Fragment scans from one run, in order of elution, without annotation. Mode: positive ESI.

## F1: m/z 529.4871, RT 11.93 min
s [> 50 %] at m/z 158.9622, 263.2149, 484.4231, 526.2821, 527.2846, 527.4092.
m [10–50 %] at m/z 107.9676, 135.1172, 156.9828, 191.0918, 226.9524, 243.2374, 243.9460, 247.2219, 282.3324, 306.2862, 454.4243, 489.4495, 490.4683, 498.2755, 526.4763, 527.3248.

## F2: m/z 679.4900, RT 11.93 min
s [> 50 %] at m/z 455.2151.
m [10–50 %] at m/z 375.2551, 376.2543, 456.2219, 567.3450, 568.3458, 608.4905.
w [≤ 10 %] at m/z 173.0779, 209.1178, 226.9609, 235.1307, 263.1616, 303.1513, 347.2538, 437.1994, 533.4262, 585.4232, 607.4928, 675.5267, 676.4694, 677.4731, 677.7745.

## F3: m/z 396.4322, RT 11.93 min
s [> 50 %] at m/z 228.2293, 394.2168.
m [10–50 %] at m/z 105.0664, 123.9393, 133.0921, 137.0806, 158.9608, 159.9656, 172.1752, 200.1966, 226.9600, 229.2556, 243.9360, 265.1754, 267.2008, 284.2896, 284.8182, 299.2798, 331.1863, 359.2128, 393.2057, 393.2543.

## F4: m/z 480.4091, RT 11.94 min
s [> 50 %] at m/z 131.1645, 143.0966, 240.2743, 242.0105, 441.1559, 441.2985, 442.2990, 478.2837.
m [10–50 %] at m/z 158.9684, 165.0862, 223.0956, 254.2870, 255.2979, 291.1145, 338.3829, 347.2599, 420.4903, 443.0047, 445.4450, 446.4617, 477.3173, 478.5146.

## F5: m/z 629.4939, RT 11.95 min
s [> 50 %] at m/z 543.3984.
m [10–50 %] at m/z 207.0961, 218.9314, 254.3040, 291.1994, 317.2107, 430.9243, 453.3920, 462.3712, 502.4024, 520.4052, 544.3970, 544.4260, 582.5070, 583.5060, 584.5321, 595.4490, 613.4792, 626.5120, 627.3671, 627.4573, 627.5206.

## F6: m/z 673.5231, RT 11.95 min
s [> 50 %] at m/z 607.4911.
m [10–50 %] at m/z 177.1267, 193.0820, 233.1150, 235.1300, 236.1369, 263.1630, 344.2306, 349.2765, 352.2628, 401.9450, 420.3108, 463.3587, 504.3749, 545.3779, 604.4872, 605.4877, 608.5005, 627.5383, 655.4926, 670.4697, 671.4088.

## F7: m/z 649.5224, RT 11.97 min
s [> 50 %] at m/z 235.1300, 263.1614, 319.2243, 647.5182.
m [10–50 %] at m/z 193.1221, 222.1615, 223.1637, 236.1338, 247.1296, 277.1755, 292.2311, 304.2743, 320.2296, 321.2381, 407.2765, 477.3491, 503.4439, 517.3387, 575.4276, 601.5059, 631.4853, 646.5003.

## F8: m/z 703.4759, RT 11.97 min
s [> 50 %] at m/z 226.9528, 430.9137.
m [10–50 %] at m/z 93.0720, 158.9627, 227.9769, 248.1264, 307.0869, 352.9020, 362.9203, 373.2179, 421.3300, 559.2602, 560.2689, 569.3275, 587.2646, 649.4976, 657.4590, 658.4822, 700.5071, 701.3928, 701.5194, 701.5322.

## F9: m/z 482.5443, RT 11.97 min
s [> 50 %] at m/z 480.3891.
m [10–50 %] at m/z 164.1898, 171.0641, 186.2142, 212.2419, 213.2459, 218.1750, 226.9507, 227.2475, 243.2401, 259.2765, 277.2507, 278.1026, 282.2752, 397.1889, 441.2956, 442.3063, 444.4161, 448.4438, 464.5190, 480.5066, 480.5443.

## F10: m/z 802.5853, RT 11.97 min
s [> 50 %] at m/z 122.0964.
m [10–50 %] at m/z 107.0714, 150.1248, 226.9565, 742.4586, 802.5822.
w [≤ 10 %] at m/z 151.1258, 158.9614, 191.0916, 232.0349, 247.1090, 319.2181, 359.2123, 382.2966, 465.2165, 499.9148, 520.5128, 532.4724, 566.9092, 577.4353, 637.4818, 739.6248.

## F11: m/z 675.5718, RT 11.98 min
s [> 50 %] at m/z 235.1297, 455.2159.
m [10–50 %] at m/z 173.0782, 193.0831, 194.0857, 236.1338, 249.1061, 263.1617, 301.2096, 347.2549, 349.2694, 375.2501, 376.2588, 456.2162, 545.3741, 567.3381, 568.3420, 607.4824, 608.4960, 609.5056, 672.4959, 673.4924.

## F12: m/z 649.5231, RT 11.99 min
s [> 50 %] at m/z 235.1311.
m [10–50 %] at m/z 222.1589, 319.2245, 320.2297, 321.2401, 407.2744, 503.4386, 575.4299, 647.5167.
w [≤ 10 %] at m/z 110.0356, 121.0635, 198.0497, 206.1130, 223.1661, 263.1609, 292.2390, 304.2782, 305.2734, 408.2755, 504.4313, 515.4485, 601.5089.

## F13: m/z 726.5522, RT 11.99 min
s [> 50 %] at m/z 119.0840, 681.4740.
m [10–50 %] at m/z 135.0802, 173.1523, 191.1303, 212.0655, 212.2277, 226.9496, 320.2431, 499.2498, 587.4591, 654.4411, 682.4636, 683.4814, 685.4320, 686.4435, 689.4591, 722.4562, 723.4932, 723.5923, 724.5558, 724.5922.

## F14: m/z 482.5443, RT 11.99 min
s [> 50 %] at m/z 254.2794, 254.3045, 282.3164, 441.2974, 464.5166, 480.5356.
m [10–50 %] at m/z 109.1013, 133.1013, 169.1520, 177.1171, 184.2163, 240.2693, 265.9600, 284.3014, 286.3210, 389.3740, 417.7000, 435.3000, 442.2936, 446.7934, 466.5225, 480.3392.

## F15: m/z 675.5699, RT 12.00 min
s [> 50 %] at m/z 235.1290, 263.1606, 455.2166, 607.4885.
m [10–50 %] at m/z 193.0847, 233.1157, 236.1331, 264.1664, 291.1945, 301.2057, 345.2458, 347.2549, 375.2474, 456.2183, 505.3765, 545.3764, 567.3421, 604.4878, 605.5013, 608.4893, 673.3658, 673.4966.

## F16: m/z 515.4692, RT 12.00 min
s [> 50 %] at m/z 226.9486, 478.3809, 480.3780.
m [10–50 %] at m/z 107.9659, 172.1093, 203.1083, 205.1182, 244.9749, 245.1181, 245.1524, 262.8481, 312.0439, 315.0099, 338.8365, 467.4253, 473.0984, 477.3007, 479.3762, 512.3172, 512.5529, 513.3025, 513.4058.

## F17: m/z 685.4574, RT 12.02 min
s [> 50 %] at m/z 683.4348.
m [10–50 %] at m/z 203.0185, 221.1569, 236.2520, 246.0603, 249.1532, 263.1617, 270.1363, 314.2803, 352.2162, 369.1452, 409.2346, 451.2421, 456.2375, 457.2119, 464.8838, 533.3701, 559.4004, 615.4814, 616.4921, 683.5685, 683.6326.

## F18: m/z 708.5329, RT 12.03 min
s [> 50 %] at m/z 495.2656, 551.3306, 663.4517, 664.4586.
m [10–50 %] at m/z 158.9586, 274.1566, 344.2346, 344.2974, 383.1430, 439.2067, 440.2073, 496.2721, 497.2656, 552.3379, 553.3219, 607.3976, 608.4078, 665.4696, 705.4032, 705.4480.
w [≤ 10 %] at m/z 270.9806, 665.4348.

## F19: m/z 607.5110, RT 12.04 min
s [> 50 %] at m/z 505.3882, 604.4928, 605.4919.
m [10–50 %] at m/z 209.1510, 351.2477, 421.3271, 422.3315, 435.3517, 463.3788, 464.3862, 493.3889, 506.3882, 533.4185, 589.4810, 590.4866.
w [≤ 10 %] at m/z 279.2282, 407.3080, 420.3054, 496.3825, 507.3912, 534.4213, 586.4735.

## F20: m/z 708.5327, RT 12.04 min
s [> 50 %] at m/z 495.2654, 551.3264, 663.4526.
m [10–50 %] at m/z 439.2035, 440.2036, 496.2703, 552.3284, 607.3947, 664.4560, 665.4565.
w [≤ 10 %] at m/z 122.0992, 222.0776, 383.1416, 411.7975, 441.2096, 497.2744, 553.3393, 554.3452, 608.3905, 675.6141, 705.4175, 705.5084.

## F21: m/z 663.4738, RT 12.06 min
s [> 50 %] at m/z 439.0977, 495.1501.
m [10–50 %] at m/z 150.0895, 184.8456, 221.0715, 269.0659, 300.2009, 301.2254, 309.2147, 440.1029, 496.1554, 551.1931, 607.2416, 608.2451, 615.3045, 661.2719, 661.3440, 661.9563.
w [≤ 10 %] at m/z 226.9036, 241.0690, 256.9053, 660.8411.

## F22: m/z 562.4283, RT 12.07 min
s [> 50 %] at m/z 526.3105.
m [10–50 %] at m/z 527.3170.
w [≤ 10 %] at m/z 55.0227, 158.9271, 226.9046, 229.7619, 235.0840, 245.0634, 282.2498, 285.1136, 294.8761, 317.8439, 410.0466, 430.8257, 431.0078, 476.8665, 523.2017, 552.1486, 559.2618, 559.3141, 560.2614, 560.3593.

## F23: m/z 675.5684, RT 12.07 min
s [> 50 %] at m/z 235.0767, 495.1450, 607.3487, 608.3483.
m [10–50 %] at m/z 177.0832, 193.0401, 236.0814, 263.1029, 346.1665, 347.1759, 351.1670, 407.2266, 439.1075, 455.1081, 551.1901, 603.3043, 607.2438, 626.3669, 629.3201, 630.3171, 663.2968, 673.3334.

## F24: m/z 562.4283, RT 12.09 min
s [> 50 %] at m/z 526.4343.
m [10–50 %] at m/z 527.4376, 528.4427.
w [≤ 10 %] at m/z 94.0712, 104.9973, 207.1008, 226.9534, 232.1479, 249.1469, 283.1359, 283.1627, 323.1305, 362.9176, 461.2661, 489.4523, 501.8090, 529.3710, 559.4130, 560.1721, 560.3157, 560.3879, 560.5732.

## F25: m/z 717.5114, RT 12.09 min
s [> 50 %] at m/z 649.5016.
m [10–50 %] at m/z 198.0484, 211.0589, 407.2760, 650.5043, 651.5048, 671.4833, 672.4820.
w [≤ 10 %] at m/z 138.0287, 253.1084, 267.1223, 295.1555, 301.2110, 323.1804, 338.2057, 341.2032, 342.2128, 421.2931, 463.3454, 547.3798, 548.3973, 631.4939.

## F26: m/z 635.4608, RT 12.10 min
s [> 50 %] at m/z 411.1926, 412.1935.
m [10–50 %] at m/z 226.9551, 279.2395, 316.2548, 321.2450, 331.2235, 332.2311, 362.9203, 410.1565, 430.9054, 447.4423, 490.4475, 503.3699, 523.3145, 528.4377, 565.4818, 616.5078, 632.4926, 633.4181, 633.5084, 633.5819.

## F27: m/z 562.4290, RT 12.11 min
s [> 50 %] at m/z 526.4326.
m [10–50 %] at m/z 527.4340.
w [≤ 10 %] at m/z 98.9882, 195.0944, 244.1252, 310.3133, 313.2711, 330.8564, 333.8958, 427.2760, 450.3362, 517.4943, 520.5742, 525.3988, 527.5388, 527.7052, 528.4506, 535.2671, 549.5186, 559.3856, 559.5008, 560.4962.

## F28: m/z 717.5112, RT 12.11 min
s [> 50 %] at m/z 649.5011, 650.5069.
m [10–50 %] at m/z 138.0308, 211.0579, 301.2129, 407.2766, 547.3939, 651.5029, 671.4861.
w [≤ 10 %] at m/z 181.0504, 198.0485, 226.9499, 267.1228, 337.1966, 408.2768, 421.2963, 449.3273, 477.3609, 527.4300, 631.4953, 672.4976, 715.5719.

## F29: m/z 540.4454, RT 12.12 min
s [> 50 %] at m/z 472.4260.
m [10–50 %] at m/z 276.2060, 310.2503, 454.4131, 473.4281, 504.4564, 505.4553.
w [≤ 10 %] at m/z 252.2525, 258.1943, 260.2135, 278.2209, 279.2230, 280.2366, 322.2822, 402.3400, 417.3945, 418.4194, 444.4277, 445.4494, 455.4039, 474.4275, 538.3547.

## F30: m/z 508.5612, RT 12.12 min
s [> 50 %] at m/z 256.2626.
m [10–50 %] at m/z 144.9202, 239.2448, 240.2656, 243.9543, 257.1379, 257.2910, 274.1522, 284.2842, 285.2948, 292.8884, 337.1243, 340.3684, 347.1367, 390.3751, 403.2903, 437.2403, 438.2680, 439.2472, 441.2878, 469.3322, 505.3300.

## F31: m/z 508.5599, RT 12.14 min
s [> 50 %] at m/z 137.0710, 256.2036, 284.2310, 296.2595, 308.1937, 340.2908, 371.0817, 459.1785, 459.2169, 490.3593, 493.4254, 505.2189, 505.3020, 506.4351.
m [10–50 %] at m/z 215.0462, 259.2306, 282.2497, 283.2412, 415.7967, 429.1950, 478.1772, 505.4232.

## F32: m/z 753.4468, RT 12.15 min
s [> 50 %] at m/z 685.2714.
m [10–50 %] at m/z 171.0778, 199.0295, 217.0841, 317.1585, 451.3605, 499.2263, 521.1828, 526.2357, 625.2795, 649.3544, 650.3394, 663.2746, 686.2747, 687.2656, 703.2921, 751.3071, 751.3475.
w [≤ 10 %] at m/z 137.9971, 446.1816, 498.1957, 751.2368.

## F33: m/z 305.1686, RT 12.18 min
s [> 50 %] at m/z 240.9391, 287.0218, 302.9569, 302.9957.
m [10–50 %] at m/z 125.1626.

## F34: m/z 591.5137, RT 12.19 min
s [> 50 %] at m/z 283.1900, 482.2900, 525.0351, 554.1139, 589.1877, 589.5767.
m [10–50 %] at m/z 85.9653, 97.9934, 172.0449, 194.9443, 226.8450, 245.9945, 274.0835, 278.0723, 324.9076, 326.9902, 346.0523, 539.3532, 542.1467, 543.1753, 553.2205, 554.6103.

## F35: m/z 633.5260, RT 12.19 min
s [> 50 %] at m/z 226.8434, 319.0748, 331.0660, 362.7498, 410.9940, 546.1393, 573.1696, 615.1993, 631.1882.
m [10–50 %] at m/z 120.9049, 206.9962, 335.1289, 430.6981, 493.1511, 545.1498, 563.3284, 598.1089, 616.2083, 630.1548, 630.5566, 630.9615, 631.1287.

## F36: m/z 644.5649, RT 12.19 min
s [> 50 %] at m/z 519.1161.
m [10–50 %] at m/z 177.0384, 206.9991, 210.9596, 235.0181, 252.9833, 313.1257, 337.1134, 407.0797, 467.1376, 575.2244.
w [≤ 10 %] at m/z 266.9892, 304.1194, 314.1274, 319.0741, 321.0829, 323.0227, 334.9905, 447.1722, 449.1127, 631.1903, 642.1078.

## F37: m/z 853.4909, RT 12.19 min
s [> 50 %] at m/z 158.8884, 226.8436, 649.1926.
m [10–50 %] at m/z 332.1536, 341.0477, 363.0917, 407.0762, 436.9766, 519.1065, 520.1254, 529.0828, 650.1722, 650.2055, 671.1588, 672.1655, 719.5216, 807.0629, 808.0634, 851.0439, 851.1560, 851.2309, 851.4008.

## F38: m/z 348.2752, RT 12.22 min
s [> 50 %] at m/z 272.9226, 317.7119, 346.0694, 346.1471.

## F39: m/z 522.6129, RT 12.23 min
s [> 50 %] at m/z 270.3196, 464.5196, 478.4323, 520.5792.
m [10–50 %] at m/z 147.1175, 198.2191, 237.1080, 254.2840, 256.2710, 257.1124, 446.4155, 448.4373, 455.3155, 478.7485, 478.8661, 479.4364, 480.5164, 482.5442, 519.5723, 520.4130, 520.4492, 520.5084.

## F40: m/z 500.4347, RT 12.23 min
s [> 50 %] at m/z 226.9512.
m [10–50 %] at m/z 108.0915, 147.1054, 158.9637, 180.9179, 214.2086, 232.9875, 294.9417, 363.9410, 374.2950, 380.2146, 393.2104, 399.2654, 430.9315, 457.2867, 459.3603, 467.3946, 496.5933, 497.4182, 497.5762, 497.8043, 498.2934.

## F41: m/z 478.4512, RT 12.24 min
s [> 50 %] at m/z 278.2211, 446.4133, 464.5140.
m [10–50 %] at m/z 166.0981, 194.1295, 208.1447, 250.1880, 254.2784, 256.2594, 266.1154, 280.2405, 282.3072, 310.2504, 311.2504, 312.3317, 325.1566, 428.4064, 433.3218, 441.3076, 446.4775, 447.4094, 476.3965.

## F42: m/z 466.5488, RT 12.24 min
s [> 50 %] at m/z 464.3087.
m [10–50 %] at m/z 172.1117, 205.0951, 221.0821, 228.2504, 242.9269, 243.9465, 245.1116, 283.2655, 383.3438, 398.2484, 399.1819, 399.2137, 401.2355, 413.2390, 421.4200, 450.4588, 463.2719, 463.3039, 463.5090, 463.7717, 464.5379.

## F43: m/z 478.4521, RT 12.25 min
s [> 50 %] at m/z 446.3031.
m [10–50 %] at m/z 166.0566, 180.0719, 208.0947, 252.1486, 254.2210, 260.1536, 278.1562, 279.1549, 280.1713, 310.1729, 447.3060.
w [≤ 10 %] at m/z 152.0445, 194.0818, 222.1061, 250.1283, 253.1456, 261.1523, 281.1734, 428.2901, 429.2982, 448.3039.

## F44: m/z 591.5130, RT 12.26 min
s [> 50 %] at m/z 589.3362.
m [10–50 %] at m/z 173.0364, 588.3431, 589.2733.
w [≤ 10 %] at m/z 147.9616, 158.9324, 219.1581, 239.0953, 254.2234, 263.1331, 299.2008, 315.1176, 364.1478, 367.0767, 414.1877, 452.9591, 524.3206, 525.1668, 554.3543, 554.7618, 589.2379, 589.2586.

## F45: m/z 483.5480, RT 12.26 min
s [> 50 %] at m/z 254.2236, 441.1841, 480.4027, 481.1455, 481.4017.
m [10–50 %] at m/z 109.0750, 112.0597, 144.0463, 156.1163, 204.9605, 226.2003, 229.1883, 255.2307, 258.2119, 282.2523, 289.0149, 310.2635, 404.9810, 448.2873, 465.4047, 480.3263, 480.8209.

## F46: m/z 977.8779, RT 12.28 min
s [> 50 %] at m/z 500.4178.
m [10–50 %] at m/z 501.4214.
w [≤ 10 %] at m/z 494.5610, 495.5728, 496.5704, 502.4212, 503.4297.

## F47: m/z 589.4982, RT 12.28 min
s [> 50 %] at m/z 122.1024, 158.9655, 367.1709, 479.4445, 525.2878, 534.5034, 587.4637, 587.4741.
m [10–50 %] at m/z 108.0770, 166.1648, 240.1596, 278.1126, 313.2746, 333.2300, 366.1455, 447.3943, 455.2808, 501.4372, 519.4195, 586.3759, 587.2770, 587.8048.

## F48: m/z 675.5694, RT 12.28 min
s [> 50 %] at m/z 235.1305.
m [10–50 %] at m/z 236.1342, 275.1639, 347.2528, 349.2726, 350.2787, 404.9300, 459.2797, 470.3854, 476.4167, 545.3755, 627.5283, 672.4877, 672.5768, 673.5084, 673.5425.
w [≤ 10 %] at m/z 200.9463, 304.2709, 346.2470, 378.2465, 669.2258, 673.5864.

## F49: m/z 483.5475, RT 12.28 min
s [> 50 %] at m/z 480.4426, 480.5120, 481.2639, 481.5141.
m [10–50 %] at m/z 139.0698, 226.2799, 252.2182, 254.2856, 255.2826, 256.2614, 258.2807, 259.2829, 279.2243, 280.2371, 282.3113, 311.2497, 413.2146, 441.2946, 442.2953, 448.4162, 464.5189, 481.4443.

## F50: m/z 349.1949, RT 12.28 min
s [> 50 %] at m/z 347.2028, 347.2560.
m [10–50 %] at m/z 129.9844, 134.1060, 145.9711, 159.1160, 200.8494, 212.0043, 218.1739, 219.1753, 234.1549, 279.1620, 308.1688, 311.1199, 346.1589, 347.1533.

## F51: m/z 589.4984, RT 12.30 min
s [> 50 %] at m/z 587.6065.
m [10–50 %] at m/z 109.1082, 221.1254, 233.1853, 257.0265, 273.2460, 305.2761, 333.3178, 335.3362, 337.3466, 385.9866, 479.5629, 525.4086, 547.6120, 551.9740, 573.6052, 585.9653, 586.5853, 586.6717, 587.4229, 587.4835, 589.4928.

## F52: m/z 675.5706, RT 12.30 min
s [> 50 %] at m/z 235.1863.
m [10–50 %] at m/z 236.1880, 275.2246, 346.3215, 347.3354, 349.3511, 673.6406, 673.7116.
w [≤ 10 %] at m/z 159.0006, 227.0033, 304.3438, 320.3507, 348.3429, 351.3315, 467.4864, 545.5014, 627.6761, 672.6201, 672.6658, 672.7206, 673.6763, 673.6957.

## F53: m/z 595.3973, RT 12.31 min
s [> 50 %] at m/z 592.6354.
m [10–50 %] at m/z 525.4095, 555.5764, 591.6307, 593.4581, 593.6323, 593.7744.
w [≤ 10 %] at m/z 173.1746, 238.2838, 344.2924, 457.3224, 459.5589, 469.3568, 478.5538, 492.6856, 499.7261, 518.6151, 554.5834, 562.4710, 562.5229, 578.7679, 592.7167.

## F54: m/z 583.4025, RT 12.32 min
s [> 50 %] at m/z 540.4868.
m [10–50 %] at m/z 159.0031, 227.0084, 313.3404, 325.2561, 435.3484, 448.0092, 470.4809, 507.4370, 537.6993, 538.6138, 541.4866, 541.5479, 542.4841, 543.4824, 544.4816, 547.4724, 564.5586, 580.4922, 580.7754, 581.5117, 581.5560.

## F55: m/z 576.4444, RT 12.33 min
s [> 50 %] at m/z 540.4501.
m [10–50 %] at m/z 254.2751, 442.2986, 536.5758, 540.3549, 541.4514, 542.4545, 573.4501, 573.4838, 574.4677, 574.5012.
w [≤ 10 %] at m/z 74.9048, 205.1324, 293.2361, 305.1696, 308.2740, 320.2694, 327.2265, 348.2611, 449.1979, 574.4272, 574.5876.

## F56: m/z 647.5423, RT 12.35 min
s [> 50 %] at m/z 207.1004.
m [10–50 %] at m/z 177.1244, 206.1108, 208.1047, 304.2760, 319.2274, 320.2364, 321.2397, 447.3814, 505.3863, 519.3649, 520.3630, 589.4776, 601.5159, 645.4882.
w [≤ 10 %] at m/z 235.1306, 263.1273, 264.1636, 305.2781, 314.2838, 322.2408, 351.2429.

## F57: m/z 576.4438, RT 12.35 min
s [> 50 %] at m/z 540.4489.
m [10–50 %] at m/z 541.4546.
w [≤ 10 %] at m/z 176.1180, 178.1329, 194.1320, 217.0663, 235.1351, 261.1225, 265.9591, 304.9720, 313.2826, 321.2626, 326.3819, 347.2538, 371.1642, 450.1729, 540.2742, 540.8432, 542.4485, 573.3698, 573.4753, 574.4512.

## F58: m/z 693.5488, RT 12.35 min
s [> 50 %] at m/z 519.3670, 520.3706.
m [10–50 %] at m/z 117.0912, 194.0350, 226.9521, 265.9604, 365.2617, 407.2794, 418.9457, 420.8895, 480.3574, 521.3787, 557.4017, 631.4885, 632.4886, 633.5052, 634.5065, 651.5189, 659.4545, 664.4911, 690.5364, 691.5035.

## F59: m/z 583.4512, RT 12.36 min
s [> 50 %] at m/z 122.1014, 158.9632, 313.2672, 319.2226, 325.1774, 379.9153, 492.5507, 493.5610, 519.4391, 537.4709, 541.4532, 580.4371, 581.3641, 581.4282, 581.5076, 581.6392.
m [10–50 %] at m/z 226.9480, 254.2784, 268.9816, 310.9173, 319.2462, 551.4152.

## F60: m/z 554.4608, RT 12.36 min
s [> 50 %] at m/z 472.4238.
m [10–50 %] at m/z 254.2803, 296.2363, 454.4136, 473.4328, 490.4290, 508.4036, 508.5452, 518.4663, 551.3470, 551.6221, 552.3649, 552.6172.
w [≤ 10 %] at m/z 215.1857, 217.1132, 226.9504, 282.3079, 323.2554, 362.1279, 403.3514, 455.4102, 519.4633.

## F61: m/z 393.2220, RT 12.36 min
s [> 50 %] at m/z 157.1052, 172.1200, 189.0926, 226.9535, 286.1833, 297.2586, 297.2840, 331.2266, 340.1750, 391.1667, 391.2118.
m [10–50 %] at m/z 121.0266, 134.0972, 161.1355, 233.0579, 257.2344, 323.1624, 326.2022, 373.3190, 391.3210.

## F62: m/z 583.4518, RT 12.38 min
s [> 50 %] at m/z 122.0924, 226.9503, 243.9386, 282.3206, 291.1946, 379.9152, 533.4880, 536.5480, 536.5793, 542.4692, 580.6570, 581.4172, 581.4839, 581.6496.
m [10–50 %] at m/z 203.0661, 309.3017, 446.8950, 471.3992, 499.2484, 549.4966, 580.4332, 580.6310.

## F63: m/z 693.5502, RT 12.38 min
s [> 50 %] at m/z 519.3657.
m [10–50 %] at m/z 136.1110, 211.0560, 212.0610, 219.0967, 265.9616, 325.1964, 381.1893, 394.2713, 407.2833, 469.2369, 478.3592, 479.3735, 511.3494, 520.3677, 521.3680, 631.4846, 633.5040, 634.5041, 651.5369, 689.6104, 691.4779.

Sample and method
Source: Cyanobacteria
Mass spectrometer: maXis
Preparation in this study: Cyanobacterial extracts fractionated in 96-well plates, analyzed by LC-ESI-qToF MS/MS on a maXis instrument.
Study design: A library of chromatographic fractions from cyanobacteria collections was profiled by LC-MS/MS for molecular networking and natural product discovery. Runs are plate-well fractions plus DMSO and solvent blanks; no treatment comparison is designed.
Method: LC-ESI-qToF MS/MS, maXis
Title: Cyanobacteria
